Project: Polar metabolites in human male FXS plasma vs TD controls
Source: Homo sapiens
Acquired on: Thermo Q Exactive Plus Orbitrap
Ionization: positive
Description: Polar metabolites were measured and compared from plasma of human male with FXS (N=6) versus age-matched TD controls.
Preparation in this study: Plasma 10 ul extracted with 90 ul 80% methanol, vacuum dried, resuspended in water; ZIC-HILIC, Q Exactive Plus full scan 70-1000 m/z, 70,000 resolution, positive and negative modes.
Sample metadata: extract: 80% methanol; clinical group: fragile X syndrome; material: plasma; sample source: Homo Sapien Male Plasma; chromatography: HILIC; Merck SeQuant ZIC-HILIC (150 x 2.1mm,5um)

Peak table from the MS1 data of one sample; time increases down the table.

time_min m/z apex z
4.20 149.082 8.3e4 -
4.20 175.086 4.8e4 -
4.20 226.118 4.6e4 -
4.20 228.123 4.5e4 -
4.22 129.055 7.3e4 -
4.22 137.107 6.1e4 -
4.22 216.159 5.9e4 -
4.22 128.107 4.9e4 -
4.22 234.185 4.0e4 -
4.25 197.128 3.2e5 -
4.25 186.112 3.0e5 -
4.25 257.113 2.5e5 -
4.25 142.105 8.4e4 -
4.25 122.085 7.6e4 -
4.25 204.123 5.8e4 -
4.25 134.096 5.6e4 -
4.25 132.056 4.5e4 -
4.25 156.065 4.0e4 -
4.27 250.093 5.1e5 1
4.27 277.061 2.1e5 -
4.27 128.953 1.7e5 -
4.27 244.097 1.6e5 -
4.27 182.084 1.1e5 -
4.27 177.102 9.2e4 -
4.27 119.118 7.7e4 -
4.27 208.023 7.4e4 -
4.27 176.037 7.1e4 -
4.27 117.066 5.8e4 -
4.27 220.040 5.4e4 -
4.27 209.128 5.2e4 -
4.27 281.116 5.2e4 -
4.29 134.027 5.3e5 -
4.29 87.092 3.8e5 -
4.29 191.048 3.3e5 -
4.29 152.057 9.1e4 -
4.29 207.017 9.1e4 -
4.29 260.071 7.0e4 -
4.29 276.180 6.0e4 -
4.29 129.139 5.7e4 -
4.29 204.138 3.6e4 -
4.32 89.108 1.0e5 -
4.32 257.149 9.6e4 -
4.32 225.123 8.7e4 -
4.32 333.168 4.9e4 -
4.32 207.113 4.1e4 -
4.32 335.130 4.0e4 -
4.32 280.121 4.0e4 -
4.34 212.103 3.0e5 -
4.34 126.074 1.8e5 -
4.34 106.106 1.7e5 -
4.34 223.119 1.2e5 -
4.34 235.080 9.8e4 -
4.34 223.165 7.7e4 -
4.34 284.196 6.6e4 -
4.34 160.901 6.6e4 -
4.34 161.071 6.3e4 -
4.34 122.096 5.9e4 -
4.34 251.054 5.6e4 -
4.34 71.061 5.1e4 -
4.34 166.134 4.9e4 -
4.34 184.144 4.8e4 -
4.34 206.092 4.7e4 -
4.34 144.138 4.6e4 -
4.37 112.051 3.6e5 -
4.37 160.133 8.0e4 -
4.37 207.088 5.7e4 -
4.37 84.056 5.7e4 -
4.37 196.133 5.3e4 -
4.37 165.077 4.7e4 -
4.39 200.092 2.2e5 -
4.39 132.065 1.7e5 -
4.39 178.133 1.2e5 -
4.39 175.144 1.2e5 -
4.39 180.113 8.6e4 -
4.39 208.108 8.5e4 -
4.39 141.121 8.1e4 -
4.39 252.048 7.3e4 -
4.39 130.106 6.5e4 -
4.39 179.092 6.0e4 -
4.39 146.137 4.9e4 -
4.39 216.066 4.8e4 -
4.41 242.099 1.7e5 -
4.41 232.040 1.6e5 -
4.41 128.118 1.3e5 -
4.41 168.076 9.1e4 -
4.41 130.097 8.1e4 -
4.41 258.108 7.9e4 -
4.41 140.071 7.6e4 -
4.41 271.092 7.6e4 -
4.41 248.169 7.4e4 -
4.41 88.051 5.9e4 -
4.41 196.108 5.8e4 -
4.41 176.107 5.4e4 -
4.41 205.154 4.7e4 -
4.41 310.114 4.1e4 -
4.44 144.065 1.6e5 -
4.44 217.118 1.1e5 -
4.44 193.155 7.5e4 -
4.44 416.373 6.8e4 -
4.44 134.071 6.8e4 -
4.44 206.129 6.1e4 -
4.44 196.097 5.7e4 -
4.44 221.092 5.2e4 -
4.44 112.095 5.0e4 -
4.44 144.927 4.4e4 -
4.46 176.070 2.2e5 -
4.46 130.065 1.4e5 -
4.46 163.098 1.2e5 -
4.46 206.103 8.2e4 -
4.46 120.091 6.8e4 -
4.46 186.076 6.2e4 -
4.46 236.072 5.6e4 -
4.46 106.053 5.3e4 -
4.49 202.107 1.1e5 -
4.49 141.138 1.0e5 -
4.49 184.097 7.9e4 -
4.49 236.128 7.4e4 -
4.49 139.098 7.4e4 -
4.49 267.008 6.3e4 -
4.49 302.196 5.9e4 -
4.49 160.062 5.8e4 -
4.49 142.061 4.7e4 -
4.51 103.087 6.5e4 -
4.51 182.081 6.1e4 -
4.51 187.071 5.6e4 -
4.53 143.154 3.0e5 -
4.53 164.092 2.0e5 -
4.56 210.133 1.6e5 -
4.56 198.123 1.3e5 -
4.56 159.076 1.1e5 -
4.56 194.129 8.4e4 -
4.58 188.055 2.4e5 -
4.58 154.020 1.9e5 -
4.58 174.128 1.8e5 -
4.58 146.117 1.6e5 -
4.58 102.055 1.4e5 -
4.58 131.162 1.2e5 -
4.58 174.095 9.4e4 -
4.60 86.072 5.0e5 -
4.60 145.097 3.7e5 -
4.60 189.123 1.8e5 -
4.60 156.077 8.4e4 -
4.63 158.030 2.0e5 -
4.63 98.060 1.3e5 -
4.63 90.055 1.2e5 -
4.63 217.014 9.5e4 -
4.65 325.153 3.5e5 -
4.65 182.048 2.1e5 -
4.65 212.090 1.5e5 -
4.65 113.477 1.4e5 -
4.65 213.159 9.3e4 -
4.65 260.149 8.2e4 -
4.68 172.080 2.6e5 -
4.68 289.046 2.0e5 -
4.68 99.043 1.4e5 -
4.68 346.090 1.0e5 -
4.70 228.122 4.8e5 -
4.70 258.169 3.9e5 -
4.70 281.127 3.7e5 -
4.70 205.082 2.4e5 -
4.70 137.051 2.2e5 -
4.70 155.093 1.8e5 -
4.70 72.045 9.8e4 -
4.70 170.092 7.8e4 -
4.72 114.080 5.3e5 -
4.72 114.105 4.9e5 -
4.72 187.144 2.3e5 -
4.72 165.113 2.2e5 -
4.72 204.087 1.1e5 -
4.75 181.053 3.8e5 -
4.75 163.098 1.3e5 -
4.75 192.102 1.1e5 -
4.75 229.130 1.1e5 -
4.75 213.094 7.3e4 -
4.77 192.069 2.2e5 -
4.77 163.042 1.3e5 -
4.77 210.087 1.1e5 -
4.77 181.141 9.9e4 -
4.77 157.170 8.2e4 -
4.80 230.140 2.5e5 -
4.80 130.050 2.0e5 -
4.80 176.111 1.0e5 -
4.80 121.077 8.5e4 -
4.80 154.086 8.2e4 -
4.80 226.011 6.8e4 -
4.82 210.050 4.4e5 -
4.82 131.049 2.2e5 -
4.82 190.086 2.0e5 -
4.82 244.063 1.1e5 -
4.84 345.086 4.0e5 -
4.84 184.108 1.2e5 -
4.84 168.065 9.1e4 -
4.84 248.169 8.8e4 -
4.84 270.108 7.6e4 -
4.84 236.073 6.6e4 -
4.84 284.331 6.1e4 -
4.87 144.081 3.8e5 -
4.87 91.055 3.6e5 -
4.87 149.060 3.1e5 -
4.87 107.049 1.6e5 -
